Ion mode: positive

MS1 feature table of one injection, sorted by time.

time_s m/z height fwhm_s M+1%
399 101.066 4.1e0 5 -
399 101.011 4.1e0 3 -
399 147.971 4.1e0 3 -
401 102.014 1.1e1 3 -
402 127.970 6.1e0 4 -
403 199.987 1.0e1 4 -
403 115.968 2.0e1 5 -
403 159.967 1.5e1 4 -
403 217.862 4.1e0 4 -
404 116.975 5.1e0 5 -
404 100.009 4.1e0 4 -
404 223.985 6.1e0 4 -
405 110.018 2.9e1 8 -
405 111.520 1.3e1 7 -
405 435.128 4.1e0 3 -
405 158.004 1.8e1 10 -
405 113.015 1.0e1 4 -
406 149.015 3.0e0 3 -
408 137.978 4.1e0 4 -
409 112.962 1.4e1 4 -
410 143.042 8.1e0 2 -
411 111.986 2.9e1 10 -
412 146.971 3.0e0 5 -
413 126.961 7.3e0 2 -
413 174.965 4.1e0 5 -
413 111.982 2.2e1 8 -
413 100.508 1.7e1 11 -
413 140.996 1.0e1 5 -
414 158.007 1.7e1 5 -
414 132.974 3.0e0 4 -
414 100.011 7.1e0 12 -
414 113.017 5.1e0 3 -
415 154.991 1.6e1 4 -
415 111.520 1.3e1 3 -
415 102.007 8.1e0 5 -
415 112.516 9.1e0 4 -
415 391.280 7.1e0 3 -
416 141.963 4.1e1 9 -
416 110.020 1.8e1 5 -
416 143.957 1.4e1 4 -
416 129.947 5.1e0 3 -
416 101.505 6.1e0 5 -
416 126.968 5.1e0 5 -
417 185.987 4.1e0 5 -
417 117.961 7.3e0 4 -
417 110.519 5.3e0 7 -
418 371.205 6.1e0 4 -
418 171.150 4.1e0 2 -
419 149.941 6.1e0 5 -
419 100.507 1.7e1 15 -
420 130.005 7.5e0 6 -
421 154.991 2.0e1 3 -
421 236.937 9.1e0 3 -
421 509.164 4.1e0 2 -
422 158.005 2.1e1 11 -
422 169.979 1.7e1 7 -
422 809.236 3.0e0 6 -
423 116.970 6.1e0 4 -
423 111.522 1.3e1 5 -
423 145.951 7.1e0 4 -
423 151.945 4.1e0 5 -
423 195.906 3.0e0 4 -
423 414.074 3.0e0 5 -
424 330.075 2.2e1 5 -
424 139.986 1.5e1 4 -
424 111.519 1.0e1 7 -
424 113.016 7.1e0 4 -
424 159.966 2.0e1 13 -
424 114.970 1.3e1 5 -
425 140.968 5.1e0 5 -
425 602.306 4.1e0 4 -
425 112.962 1.5e1 5 -
425 130.007 9.4e0 4 -
425 110.517 5.1e0 5 -
425 142.959 4.1e0 6 -
425 143.038 3.0e0 6 -
426 111.984 2.5e1 9 -
426 129.948 4.1e0 5 -
427 143.962 1.2e1 8 -
427 112.521 6.1e0 4 -
427 131.970 5.1e0 3 -
428 679.442 4.3e1 5 -
428 128.950 4.3e1 6 -
428 177.131 3.4e1 5 -
428 159.117 2.7e1 7 -
428 1091.494 2.6e1 4 -
428 135.117 1.8e1 4 -
428 301.069 1.4e1 4 -
429 374.291 3.2e1 6 -
429 247.199 1.0e1 4 -
430 167.141 1.9e1 3 -
430 133.101 1.7e1 3 -
430 135.079 4.1e0 3 -
430 557.169 3.1e1 3 -
430 765.294 6.1e0 4 -
431 111.980 1.6e1 3 -
431 676.210 1.1e1 4 -
432 315.235 1.3e1 4 -
432 112.019 3.1e1 6 -
432 208.937 5.1e0 4 -
432 236.949 4.1e0 4 -
433 114.971 1.3e1 3 -
433 121.101 4.1e0 3 -
435 110.016 2.6e1 3 -
435 111.523 1.3e1 5 -
435 258.899 7.0e0 5 -
435 332.072 3.0e0 3 -
435 112.016 3.5e1 4 -
436 171.989 1.2e1 5 -
436 131.971 8.3e0 3 -
436 242.898 5.1e0 4 -
436 200.998 3.1e0 4 -
436 187.137 3.0e0 5 -
437 171.995 2.2e1 6 -
437 139.984 1.6e1 5 -
437 100.007 4.1e0 5 -
437 111.984 3.2e1 3 -
437 135.082 4.8e0 3 -
437 201.022 3.0e0 4 -
438 112.519 6.1e0 5 -
438 147.964 4.1e0 4 -
438 141.959 4.2e1 8 -
438 115.964 2.9e1 14 -
438 158.002 1.5e1 8 -
438 111.520 1.4e1 3 -
438 256.910 3.0e0 4 -
439 112.020 3.0e1 3 -
439 102.012 9.1e0 3 -
440 158.005 1.9e1 6 -
440 100.511 1.8e1 10 -
441 111.982 2.1e1 4 -
441 159.969 1.2e1 5 -
441 114.972 1.1e1 4 -
441 199.987 8.1e0 5 -
441 139.989 1.8e1 5 -
442 154.988 2.4e1 7 -
442 137.964 3.2e0 4 -
442 226.179 1.1e1 5 -
442 149.950 6.1e0 7 -
443 142.990 6.7e0 5 -
443 101.504 4.1e0 4 -
443 155.971 3.0e0 5 -
443 125.970 3.0e0 6 -
444 111.522 1.1e1 8 -
444 112.527 8.5e0 4 -
444 275.876 4.1e0 3 -
444 331.073 9.1e0 4 -
445 140.953 6.1e0 5 -
445 243.881 4.1e0 4 -
445 102.007 8.1e0 5 -
446 208.949 6.1e0 5 -
447 145.928 1.0e1 5 -
447 149.958 7.6e0 3 -
447 185.984 3.0e0 3 -
447 154.992 1.4e1 3 -
447 113.017 6.1e0 2 -
447 176.970 5.1e0 8 -
448 117.935 1.2e1 5 -
448 139.990 1.9e1 7 -
449 147.117 3.0e1 4 -
449 139.993 1.8e1 5 -
449 183.135 6.1e0 5 -
449 108.962 4.1e0 3 -
450 236.941 8.1e0 3 -
450 165.987 7.1e0 4 -
450 199.987 6.1e0 3 -
450 127.965 3.0e0 3 -
450 169.978 1.5e1 8 -
450 112.959 1.4e1 4 -
450 258.888 1.2e1 5 -
451 115.968 1.4e1 5 -
451 238.065 1.4e1 4 -
451 199.987 6.1e0 3 -
451 147.976 3.0e0 4 -
451 114.971 1.2e1 3 -
452 169.985 1.7e1 5 -
452 156.965 1.2e1 5 -
452 102.095 6.1e0 6 -
453 838.259 6.1e0 3 -
453 267.069 4.2e1 7 -
454 426.176 2.5e1 3 -
454 348.270 2.4e1 4 -
454 883.481 8.1e0 4 -
454 767.329 7.1e0 4 -
455 308.089 2.6e1 4 -
455 325.104 1.1e1 3 -
455 110.517 5.1e0 9 -
455 388.170 2.0e1 2 -
456 255.068 8.1e0 2 -
456 769.339 8.1e0 7 -
456 697.415 6.1e0 3 -
456 1100.542 5.1e0 3 -
456 367.153 2.8e1 4 -
456 696.404 6.1e0 4 -
457 112.518 6.1e0 7 -
458 100.507 1.4e1 6 -
458 113.023 8.1e0 3 -
458 109.522 3.0e0 4 -
458 117.939 1.1e1 3 -
459 135.116 2.1e1 13 -
